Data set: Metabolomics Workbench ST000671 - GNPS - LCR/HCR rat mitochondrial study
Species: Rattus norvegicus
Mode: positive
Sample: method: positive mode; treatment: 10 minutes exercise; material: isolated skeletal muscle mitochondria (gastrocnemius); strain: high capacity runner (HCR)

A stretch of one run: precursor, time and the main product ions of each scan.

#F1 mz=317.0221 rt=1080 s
98.9775:45 136.9220:53 256.9541:432 256.9665:999

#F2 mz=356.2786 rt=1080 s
57.0749:44 121.0678:124 133.0871:34 165.0914:113 227.1236:882 339.2505:176 356.2756:999

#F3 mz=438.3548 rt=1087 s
100.1083:165 256.9661:528 257.9666:999

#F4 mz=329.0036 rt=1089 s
98.9851:712 174.9876:170 176.9907:208 251.0022:393 253.0034:175 284.1746:31 311.1747:389 312.1714:162 329.0058:999

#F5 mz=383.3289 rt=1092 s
88.1111:27 112.9184:137 130.9304:407 145.1078:34 154.9282:18 165.0910:18 172.9763:132 174.9190:63 174.9498:76 180.9762:222 190.9886:86 198.9612:61 198.9721:20 201.0048:122 216.9734:42 218.9102:106 218.9482:434 219.0198:85 234.9648:110 234.9807:146 256.9568:199 260.9948:162 262.9572:116 271.1537:149 278.9666:143 279.0149:48 322.9550:154 322.9901:999 323.9918:52 339.0045:527 339.0385:79

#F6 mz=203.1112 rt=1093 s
82.9983:152 98.9746:42 101.0033:84 143.0159:150 143.0542:999 203.1105:238

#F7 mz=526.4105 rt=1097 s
100.1127:103 526.4083:999

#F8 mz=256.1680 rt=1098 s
77.0403:31 105.0322:107 127.0876:197 133.0885:81 163.0732:312 196.0747:147 239.1445:999

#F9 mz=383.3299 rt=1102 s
88.1149:72 98.9730:24 112.9227:77 112.9315:20 130.9327:288 154.9352:23 158.9035:31 158.9337:70 172.9523:16 172.9805:268 174.9207:67 180.9781:140 190.9851:25 198.9610:26 201.0069:26 216.9665:169 218.9182:218 218.9510:102 219.0163:63 234.9809:75 256.9580:52 256.9712:91 256.9969:135 260.9593:30 262.9037:37 263.0257:20 271.1344:30 271.1479:35 278.9761:164 280.9974:10 322.9908:804 323.0675:44 338.9963:189 339.0344:45 339.0552:45 383.3299:999

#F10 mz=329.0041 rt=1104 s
88.1157:52 98.9794:146 98.9869:566 174.9889:291 175.0038:291 176.9820:220 329.0083:999

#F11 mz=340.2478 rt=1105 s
57.0751:75 98.9767:50 158.9043:31 158.9969:94 159.0351:126 171.0763:90 211.0952:353 256.9624:120 257.9663:700 295.9694:129 340.2524:999

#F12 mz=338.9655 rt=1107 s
159.0050:163 159.0304:163 174.9386:86 219.0156:383 219.0561:336 219.0897:144 256.9592:311 256.9722:143 279.0373:54 279.0620:216 338.9703:999
